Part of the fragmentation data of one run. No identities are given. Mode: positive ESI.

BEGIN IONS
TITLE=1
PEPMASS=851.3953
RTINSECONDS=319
191.021 11
216.019 11
228.095 11
236.040 11
241.161 11
280.032 20
280.063 59
281.074 13
282.049 12
307.083 18
308.069 34
319.244 18
326.069 11
337.252 19
369.074 28
415.076 17
415.119 100
416.121 11
461.120 14
502.331 17
578.342 13
600.316 21
END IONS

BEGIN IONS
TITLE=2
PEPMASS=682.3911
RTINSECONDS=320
113.069 10
147.118 5
159.077 100
159.118 6
160.077 9
161.134 7
173.133 7
185.142 5
211.150 6
213.167 9
227.179 5
309.257 6
319.246 8
337.254 32
355.270 18
356.267 9
495.316 10
513.329 16
514.335 8
531.339 6
548.373 5
549.299 8
END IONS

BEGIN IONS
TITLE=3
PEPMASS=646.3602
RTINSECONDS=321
152.076 44
161.133 9
164.112 7
166.107 7
168.080 8
173.134 8
181.052 23
182.056 7
182.096 18
198.077 100
199.077 15
206.931 8
208.102 10
214.084 25
228.102 23
257.135 9
279.102 7
337.253 13
355.266 12
553.326 8
643.410 9
644.434 7
END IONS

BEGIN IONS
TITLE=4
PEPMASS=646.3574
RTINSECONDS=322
147.125 10
150.102 9
152.071 65
168.079 9
181.051 48
198.079 100
211.150 13
214.085 45
228.100 36
229.113 10
239.981 10
256.136 26
258.079 9
316.777 9
335.190 10
503.337 10
529.152 9
552.341 16
556.381 9
566.269 9
643.426 24
644.019 25
END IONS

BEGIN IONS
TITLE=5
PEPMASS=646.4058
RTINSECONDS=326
110.070 15
123.045 6
138.101 7
143.090 5
154.062 6
167.085 5
182.095 51
184.112 18
186.117 4
208.099 16
254.108 27
255.104 5
256.133 86
257.134 6
272.119 5
309.271 5
337.256 5
503.336 6
504.344 9
554.354 5
628.386 5
646.403 100
END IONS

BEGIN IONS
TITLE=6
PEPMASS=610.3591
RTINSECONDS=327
84.044 14
84.079 6
93.068 8
102.055 30
121.105 7
130.050 33
132.104 9
145.107 10
148.062 100
159.118 10
161.134 9
202.072 8
213.164 6
217.202 7
243.176 7
319.241 14
337.253 39
355.267 21
448.246 6
484.305 14
502.316 13
503.332 10
END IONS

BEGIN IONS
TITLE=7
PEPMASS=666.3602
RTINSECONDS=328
110.070 4
156.083 3
159.088 3
182.095 8
187.015 3
214.166 3
228.099 16
229.110 5
230.105 3
231.186 3
247.144 3
260.972 2
272.089 6
273.090 4
276.085 11
277.153 4
321.262 2
413.272 3
414.266 5
431.279 2
663.360 4
666.357 100
END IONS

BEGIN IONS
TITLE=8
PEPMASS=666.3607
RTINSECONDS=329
110.073 5
138.104 4
159.095 4
159.114 3
182.093 3
188.072 3
213.165 2
228.100 15
229.104 6
230.079 2
272.086 3
276.090 14
277.089 4
278.095 3
413.263 7
414.272 2
467.031 2
468.964 2
628.271 2
663.332 2
663.391 3
666.362 100
END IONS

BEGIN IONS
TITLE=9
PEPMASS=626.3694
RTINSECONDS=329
114.055 5
159.077 14
176.101 6
182.083 4
208.099 23
254.108 10
319.240 4
331.946 4
338.265 4
351.964 3
395.857 4
414.970 4
415.968 5
456.990 5
476.991 8
478.995 5
503.339 4
541.012 15
559.025 9
622.028 6
623.032 100
624.036 26
END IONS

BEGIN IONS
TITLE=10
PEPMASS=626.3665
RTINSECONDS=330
165.056 5
177.130 8
186.965 5
204.015 5
208.097 13
254.102 6
290.936 5
331.958 10
391.984 5
393.975 7
394.988 7
413.974 6
414.979 8
415.694 5
478.987 7
512.340 5
536.283 8
540.014 6
541.012 28
622.042 12
623.032 100
624.032 38
END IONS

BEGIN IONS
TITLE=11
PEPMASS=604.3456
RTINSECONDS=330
122.099 5
136.078 5
142.044 7
159.123 5
185.131 4
196.062 20
214.070 8
217.052 5
274.098 5
347.854 5
367.270 5
413.257 4
431.290 11
432.272 5
461.165 5
486.346 5
496.288 7
514.313 91
515.319 36
516.308 5
516.339 5
604.344 100
END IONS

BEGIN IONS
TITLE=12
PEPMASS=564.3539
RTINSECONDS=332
100.039 98
104.051 12
129.102 9
133.033 9
135.115 14
136.080 9
146.046 23
146.083 100
148.045 9
149.132 9
150.061 32
161.136 9
174.077 58
175.082 13
175.147 9
192.087 13
199.150 9
319.249 17
337.257 39
338.258 13
355.267 9
356.267 10
END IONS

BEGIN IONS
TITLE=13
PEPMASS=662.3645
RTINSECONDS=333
81.069 4
110.071 15
136.052 12
159.119 4
182.058 18
182.095 61
183.097 7
185.132 3
188.075 4
199.154 3
205.098 5
228.100 100
229.105 12
241.163 4
272.088 12
273.090 3
337.249 5
355.265 5
356.266 3
483.266 3
528.294 5
659.419 4
END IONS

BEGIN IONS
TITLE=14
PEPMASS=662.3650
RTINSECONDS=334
110.071 11
136.051 9
159.119 3
182.058 15
182.095 66
183.064 2
183.097 8
228.101 100
229.104 12
272.091 8
337.255 5
355.266 7
356.272 2
528.294 6
618.377 3
END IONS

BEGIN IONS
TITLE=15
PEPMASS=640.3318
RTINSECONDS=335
116.036 26
133.103 11
134.045 100
156.107 9
159.091 7
159.120 13
160.122 8
161.136 11
181.107 7
187.114 8
191.151 13
192.039 8
199.147 9
205.121 10
213.168 10
319.253 15
337.255 24
338.258 12
355.265 19
470.289 14
479.247 12
537.209 10
END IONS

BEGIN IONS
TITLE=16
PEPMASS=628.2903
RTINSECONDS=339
91.053 5
120.079 3
136.077 5
147.081 3
148.043 5
165.054 7
166.060 3
166.087 13
182.083 12
183.083 3
191.972 5
208.105 4
238.012 4
242.065 3
337.255 5
469.239 6
502.342 3
582.245 37
583.252 18
606.302 3
625.039 3
628.288 100
END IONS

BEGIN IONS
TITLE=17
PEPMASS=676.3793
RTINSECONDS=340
110.072 17
138.102 5
156.079 12
182.096 42
183.099 8
184.114 5
228.100 100
229.103 8
319.245 5
510.324 3
511.340 3
521.230 4
542.306 4
564.338 7
565.342 4
582.351 10
583.362 3
599.365 13
600.366 27
601.364 4
628.304 5
676.376 25
END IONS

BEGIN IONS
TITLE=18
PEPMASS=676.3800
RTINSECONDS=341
110.071 11
138.105 4
139.111 5
154.065 4
156.078 9
182.094 40
184.113 5
228.101 100
229.105 8
338.256 4
417.322 3
528.343 3
564.340 4
574.213 4
582.354 9
583.349 3
599.365 16
600.365 29
601.372 4
640.373 3
658.365 4
676.376 31
END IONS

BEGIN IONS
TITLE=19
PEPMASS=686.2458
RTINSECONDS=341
120.066 14
180.065 17
224.089 9
241.158 9
270.083 9
270.117 11
445.334 11
564.334 16
565.331 24
566.344 16
582.252 17
583.250 12
592.324 12
593.334 33
594.333 14
622.283 11
628.288 100
629.291 80
630.286 23
682.360 23
683.362 70
684.364 24
END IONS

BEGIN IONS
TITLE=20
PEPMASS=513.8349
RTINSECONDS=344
123.079 12
149.134 14
157.093 11
159.120 20
164.920 10
175.113 9
183.076 16
187.011 9
187.149 10
210.992 9
213.158 9
229.085 100
232.061 14
267.124 11
291.264 9
291.680 10
292.215 10
337.254 49
354.281 21
355.273 11
445.289 10
452.878 9
END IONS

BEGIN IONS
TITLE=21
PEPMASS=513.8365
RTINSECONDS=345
91.056 9
147.117 10
156.076 7
181.143 7
183.078 18
198.137 12
198.962 8
199.161 11
229.084 100
230.089 22
242.843 7
282.686 7
309.267 7
321.263 7
337.258 18
338.270 11
354.280 19
355.264 9
355.294 8
372.281 9
445.289 9
468.320 8
END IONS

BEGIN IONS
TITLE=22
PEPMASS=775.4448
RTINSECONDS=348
109.068 6
110.070 6
128.953 6
135.004 5
137.055 7
154.071 6
157.071 6
180.898 6
181.083 6
182.096 23
214.147 7
216.873 6
217.159 5
228.100 100
229.104 13
272.103 6
442.034 5
487.369 5
508.766 6
654.334 7
656.800 5
732.254 5
END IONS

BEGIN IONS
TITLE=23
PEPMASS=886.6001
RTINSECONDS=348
106.028 4
106.049 53
159.117 4
199.148 5
291.155 4
319.246 4
337.254 24
338.261 5
355.265 4
356.260 10
442.293 20
443.307 12
460.305 100
461.310 36
462.307 5
478.313 22
479.317 9
614.310 4
631.386 4
814.556 4
845.135 4
851.582 6
END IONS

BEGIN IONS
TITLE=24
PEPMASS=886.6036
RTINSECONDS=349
106.050 46
147.115 2
187.019 3
199.152 5
309.264 3
319.243 5
327.270 2
337.257 15
338.265 4
355.268 10
356.270 3
373.280 4
374.280 2
414.304 3
442.253 3
442.299 34
443.300 8
460.307 100
461.309 19
463.308 2
478.318 19
479.317 5
END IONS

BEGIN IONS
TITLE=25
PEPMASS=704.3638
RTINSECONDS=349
120.081 5
135.044 5
139.039 8
152.072 54
181.051 29
197.141 4
198.077 100
199.084 18
200.085 4
224.098 3
241.159 5
295.242 3
319.247 5
337.256 7
355.266 9
356.263 5
534.321 7
552.318 4
644.001 3
665.311 4
666.321 4
702.390 3
END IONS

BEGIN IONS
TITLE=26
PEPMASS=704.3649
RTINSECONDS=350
120.083 4
139.038 4
145.100 4
152.074 50
153.076 5
161.144 3
177.170 3
181.052 36
184.073 4
190.134 3
197.137 6
198.079 100
199.079 12
200.081 4
223.149 3
237.120 3
257.140 3
281.181 3
314.133 3
337.251 8
552.332 8
553.326 4
END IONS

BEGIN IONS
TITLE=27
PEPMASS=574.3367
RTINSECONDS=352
99.044 5
152.077 4
153.078 4
154.083 4
155.078 4
160.120 6
182.086 6
198.081 4
236.935 4
393.193 5
395.261 6
413.269 10
414.272 8
443.277 5
484.306 100
485.305 22
486.306 19
503.298 4
571.280 4
571.354 45
572.354 22
574.335 15
END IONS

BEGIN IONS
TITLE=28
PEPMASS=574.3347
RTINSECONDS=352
136.077 4
141.067 4
150.104 4
159.119 4
180.103 6
184.056 5
201.168 4
244.985 4
248.088 4
297.156 4
315.012 4
319.237 7
361.140 5
399.136 4
413.266 8
484.306 100
485.312 28
486.311 15
487.436 4
571.354 26
572.358 14
574.334 13
END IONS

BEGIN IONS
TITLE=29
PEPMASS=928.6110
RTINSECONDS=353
84.044 6
85.064 4
102.057 7
130.050 11
148.062 66
149.067 5
237.163 4
319.246 4
337.251 10
338.259 5
355.261 8
356.277 7
373.273 5
484.309 33
485.312 12
502.316 100
503.259 6
503.319 27
504.328 4
520.329 23
521.326 7
891.640 4
END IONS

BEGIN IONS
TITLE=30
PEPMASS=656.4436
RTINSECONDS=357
369.283 2
433.282 8
433.785 4
434.284 2
445.294 100
446.298 28
447.301 4
460.301 3
644.430 3
653.434 31
653.936 24
654.435 16
654.934 3
END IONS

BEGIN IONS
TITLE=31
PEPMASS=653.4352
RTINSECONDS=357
337.258 2
369.279 2
424.272 4
424.773 3
433.281 8
433.781 6
445.293 100
446.296 23
447.302 4
460.301 5
644.937 2
653.434 42
END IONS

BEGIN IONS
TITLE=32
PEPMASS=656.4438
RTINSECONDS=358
159.119 2
369.278 3
387.291 3
424.277 4
433.280 6
433.784 5
442.296 2
445.295 100
446.299 27
447.299 4
460.307 3
644.430 3
644.932 2
653.437 24
653.937 22
654.440 8
654.942 5
END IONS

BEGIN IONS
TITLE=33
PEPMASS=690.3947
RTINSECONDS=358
110.072 8
138.104 9
156.079 10
182.095 53
183.097 3
200.067 3
228.100 100
229.105 11
300.122 5
337.256 4
445.296 6
528.342 2
554.358 3
564.347 4
582.351 14
583.356 6
599.370 5
600.362 34
601.366 14
672.392 3
690.392 42
END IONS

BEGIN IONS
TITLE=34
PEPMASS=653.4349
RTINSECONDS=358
369.277 3
387.289 2
424.270 3
433.281 8
433.783 3
434.288 3
445.295 100
446.297 18
447.306 3
460.301 4
463.309 3
653.435 32
END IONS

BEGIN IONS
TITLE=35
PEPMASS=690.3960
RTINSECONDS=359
110.071 13
138.102 6
154.063 2
156.078 13
157.079 2
182.095 47
183.097 7
184.111 3
200.068 2
228.100 100
229.104 8
510.337 3
564.348 3
582.350 8
583.358 2
599.367 5
600.364 29
601.370 13
602.356 2
690.396 25
END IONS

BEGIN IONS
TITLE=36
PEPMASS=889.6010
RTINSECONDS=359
145.102 5
159.119 11
161.134 8
173.134 4
221.153 4
319.245 9
337.256 34
338.258 9
355.266 43
356.270 9
369.282 100
370.283 25
371.285 7
373.278 12
387.292 81
388.293 26
405.302 13
442.294 9
445.294 14
446.295 5
460.308 17
461.307 5
END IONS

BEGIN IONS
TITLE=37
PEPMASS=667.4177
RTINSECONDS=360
142.085 23
159.078 100
159.115 13
160.084 10
161.130 7
205.122 55
211.155 7
241.125 7
337.258 40
338.263 13
355.268 27
356.272 9
445.294 15
495.317 22
496.326 8
513.330 19
514.339 11
531.343 10
541.365 8
542.364 7
559.382 10
577.385 7
END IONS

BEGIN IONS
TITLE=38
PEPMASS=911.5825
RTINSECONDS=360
87.054 5
133.062 24
319.243 2
337.256 14
355.269 5
424.291 3
445.294 100
446.298 20
452.289 8
463.301 4
467.275 3
469.309 13
470.295 17
471.296 4
487.278 3
487.319 19
488.312 5
489.283 36
490.287 14
505.328 17
877.593 4
908.597 3
END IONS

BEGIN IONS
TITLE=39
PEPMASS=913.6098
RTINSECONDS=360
87.054 7
133.062 51
134.064 3
319.240 6
337.256 17
355.267 13
399.250 4
445.294 100
446.298 30
452.279 10
469.306 23
470.296 29
471.300 7
487.318 29
488.311 12
489.284 49
490.290 16
491.286 4
505.328 25
506.328 6
877.588 7
895.603 4
END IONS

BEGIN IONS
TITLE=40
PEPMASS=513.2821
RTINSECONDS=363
90.976 22
113.058 5
135.080 5
145.101 5
147.117 6
169.087 6
173.099 6
183.121 5
223.153 4
285.150 5
370.278 5
381.198 4
415.272 7
417.239 5
422.055 6
444.283 5
445.203 4
445.294 100
446.298 28
447.302 9
474.282 6
510.272 6
END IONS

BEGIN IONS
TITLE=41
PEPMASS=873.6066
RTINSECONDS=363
145.103 8
147.117 5
159.119 11
189.128 4
195.143 7
199.148 7
337.255 20
338.259 6
355.265 100
356.269 17
357.278 10
369.278 40
370.282 14
373.274 26
374.284 6
387.292 30
405.303 4
445.294 61
446.297 74
447.301 55
448.298 8
464.304 6
END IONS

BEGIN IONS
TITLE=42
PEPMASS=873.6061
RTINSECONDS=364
173.134 7
179.108 7
181.128 9
247.169 8
261.190 7
337.254 23
338.265 9
345.273 7
355.265 100
356.272 24
357.275 16
369.282 51
370.287 19
373.276 32
374.281 12
387.290 40
388.300 8
391.288 8
405.319 7
445.292 48
446.298 62
447.300 37
END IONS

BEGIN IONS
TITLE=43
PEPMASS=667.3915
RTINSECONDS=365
130.067 4
142.086 8
159.092 8
170.061 2
185.073 13
188.072 8
203.084 6
231.079 5
231.116 100
232.117 12
241.194 3
259.110 6
277.129 3
319.246 4
338.255 2
355.265 4
414.271 3
445.295 3
END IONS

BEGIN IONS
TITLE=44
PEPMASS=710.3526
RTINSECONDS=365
95.084 10
113.073 10
114.051 11
141.070 14
149.137 13
159.078 20
159.118 22
160.078 10
161.134 17
187.110 27
205.118 49
213.163 12
216.921 13
319.241 10
337.255 38
495.323 40
513.333 32
559.378 12
560.375 13
567.714 10
576.335 100
577.333 44
END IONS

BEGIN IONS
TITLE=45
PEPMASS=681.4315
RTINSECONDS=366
84.080 100
127.092 15
129.103 19
155.084 18
161.137 12
173.095 28
219.135 85
242.114 10
295.251 11
301.177 15
337.253 18
338.258 12
438.338 13
439.334 15
509.334 44
510.340 10
527.353 60
528.361 24
555.381 9
573.393 40
574.393 15
679.461 12
END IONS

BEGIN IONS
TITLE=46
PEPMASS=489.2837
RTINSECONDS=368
79.053 2
83.085 2
95.087 3
107.048 2
107.085 2
119.084 5
145.104 4
159.121 4
161.136 6
163.146 2
189.090 3
206.048 3
281.186 3
319.244 3
337.255 5
413.136 2
413.267 100
414.271 31
415.275 5
431.277 6
455.289 2
489.281 22
END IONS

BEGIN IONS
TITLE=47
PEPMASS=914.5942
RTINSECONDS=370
88.039 8
116.036 7
134.045 100
135.047 6
161.133 13
319.244 8
337.256 39
338.259 6
355.266 34
356.266 6
373.276 14
452.284 7
453.281 7
470.291 74
471.292 21
472.296 9
488.303 85
489.302 31
506.314 23
507.325 6
878.570 7
896.588 6
END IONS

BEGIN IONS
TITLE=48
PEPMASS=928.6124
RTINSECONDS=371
84.044 9
102.055 11
130.051 27
148.062 100
149.064 6
175.149 5
319.248 12
337.256 38
338.258 8
355.269 29
373.275 5
456.309 6
484.306 71
485.311 22
486.314 6
502.317 82
503.323 14
520.329 40
521.327 7
892.594 9
893.609 5
925.565 7
END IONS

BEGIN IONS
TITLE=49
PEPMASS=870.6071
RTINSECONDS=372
90.054 38
159.116 4
161.131 3
173.132 2
175.113 2
175.149 2
237.166 2
309.260 3
319.243 5
337.256 20
338.261 7
355.268 14
356.262 6
426.303 25
427.305 14
444.312 100
445.317 35
446.313 2
446.343 2
462.320 22
463.327 5
835.592 3
END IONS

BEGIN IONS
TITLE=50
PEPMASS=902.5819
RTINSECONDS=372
76.019 14
122.028 35
319.246 13
337.256 48
338.261 14
355.265 32
440.263 7
458.273 73
459.278 21
460.274 8
476.284 100
477.287 35
478.288 10
494.297 24
495.295 8
812.532 10
813.531 8
830.539 25
831.538 16
848.546 17
849.554 9
866.565 7
END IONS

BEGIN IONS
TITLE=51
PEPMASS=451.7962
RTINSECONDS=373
105.068 14
119.086 13
122.027 46
133.100 16
147.117 24
149.135 9
159.120 33
161.135 16
173.134 19
177.129 15
185.138 16
189.132 11
213.168 13
217.163 11
309.260 12
319.243 32
320.251 15
337.255 100
338.258 17
355.262 51
356.271 16
398.260 10
END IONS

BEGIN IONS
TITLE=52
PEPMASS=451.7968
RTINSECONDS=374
122.027 63
133.100 20
135.117 26
145.103 34
147.119 27
159.119 59
161.135 31
173.138 46
175.110 19
199.151 22
211.150 17
213.166 26
225.166 19
253.196 23
255.177 18
319.244 46
320.250 23
337.256 100
338.256 25
355.266 99
356.267 25
397.767 21
END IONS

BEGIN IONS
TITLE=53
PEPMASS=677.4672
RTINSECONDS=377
182.095 5
228.101 14
337.257 4
383.295 3
401.309 2
459.309 100
460.313 25
461.318 5
544.307 9
545.312 7
674.457 4
674.955 3
END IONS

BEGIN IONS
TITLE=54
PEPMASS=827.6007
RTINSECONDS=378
105.070 6
133.104 4
147.119 8
157.102 5
159.121 12
173.133 9
199.151 12
209.155 5
221.159 5
235.170 6
319.241 11
337.257 39
338.255 8
355.265 58
356.265 15
373.274 25
374.276 5
383.298 100
384.302 31
401.308 54
402.312 12
419.315 18
END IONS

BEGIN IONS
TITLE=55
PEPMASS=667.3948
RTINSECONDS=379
132.083 4
146.062 7
159.093 26
160.095 2
177.128 2
188.073 100
189.077 9
190.078 2
205.099 69
206.105 9
319.238 3
337.254 8
338.258 3
355.264 3
513.351 4
531.361 2
541.339 7
542.348 3
559.353 12
560.355 7
577.363 4
END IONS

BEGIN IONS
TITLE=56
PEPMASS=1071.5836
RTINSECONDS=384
413.269 100
414.272 25
415.275 4
431.279 5
503.300 3
547.288 24
548.292 7
END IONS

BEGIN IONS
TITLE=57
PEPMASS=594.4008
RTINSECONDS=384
86.095 36
87.097 6
95.083 3
130.086 3
132.102 100
133.108 7
158.119 30
159.120 8
161.133 5
175.112 3
203.144 3
223.153 3
281.194 3
295.210 3
319.247 12
337.255 23
338.256 6
355.266 11
374.274 3
468.350 7
469.349 3
486.362 6
END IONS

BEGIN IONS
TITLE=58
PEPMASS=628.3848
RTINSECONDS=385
120.080 39
121.083 3
131.088 3
135.116 2
147.118 3
149.064 2
159.120 4
161.135 4
166.088 100
167.090 6
184.124 2
199.153 2
229.158 2
309.260 3
319.245 5
337.256 12
338.256 3
355.264 5
502.330 4
520.349 6
END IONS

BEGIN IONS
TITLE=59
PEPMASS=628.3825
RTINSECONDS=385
85.061 4
119.091 4
120.081 67
121.085 10
131.087 5
148.042 4
149.130 3
153.129 4
166.088 100
167.092 13
175.153 5
217.195 4
223.149 3
227.158 3
272.208 3
309.265 4
319.241 10
328.191 4
337.253 16
355.263 3
502.340 6
520.347 7
END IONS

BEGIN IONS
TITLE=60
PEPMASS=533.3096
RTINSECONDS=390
95.085 5
109.102 5
113.023 11
133.101 7
145.089 7
159.118 14
161.135 8
213.165 5
215.184 7
239.186 6
319.246 7
324.277 5
337.256 11
338.265 5
355.264 13
399.288 100
400.293 26
401.301 7
417.308 5
427.321 15
489.319 12
533.312 88
END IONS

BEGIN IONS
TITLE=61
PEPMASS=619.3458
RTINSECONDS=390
331.957 7
337.253 5
351.964 5
393.973 6
413.265 14
413.976 5
415.975 7
455.987 8
463.340 7
475.995 9
477.989 18
485.325 41
486.331 16
487.334 4
503.335 29
504.335 10
540.006 43
541.005 4
558.014 17
575.354 41
576.359 15
619.345 100
END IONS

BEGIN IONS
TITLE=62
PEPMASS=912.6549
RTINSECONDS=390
86.094 26
132.103 77
133.104 3
185.135 2
319.244 4
337.256 25
355.266 13
356.269 4
422.340 2
440.356 11
441.346 2
468.350 37
469.349 12
470.356 2
486.359 100
487.363 35
488.365 7
504.367 21
505.373 4
619.345 3
876.623 4
END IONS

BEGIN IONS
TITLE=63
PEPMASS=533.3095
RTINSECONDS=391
105.069 16
133.101 8
145.100 7
147.116 7
149.134 9
159.116 11
163.112 8
213.163 9
215.181 8
221.153 7
229.158 9
266.200 6
299.064 13
337.249 10
355.267 12
399.290 100
400.292 32
427.325 14
445.328 8
499.336 13
503.113 9
533.311 40
END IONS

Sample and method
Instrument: maXis
Study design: Synthetic mixtures of conjugated bile acids were made by coupling bile acids with amino acids and analysed by LC-MS/MS to build reference spectra. These standards support reverse metabolomics searches of public data. There are no biological groups to compare.
Sample: method: maXis Q-ToF LC-MS/MS; run type: standard; material: synthetic conjugated bile acid mixture (bile acids CA, CDCA, DCA, HDCA, UDCA, muricholic acids with amino acids)
Study: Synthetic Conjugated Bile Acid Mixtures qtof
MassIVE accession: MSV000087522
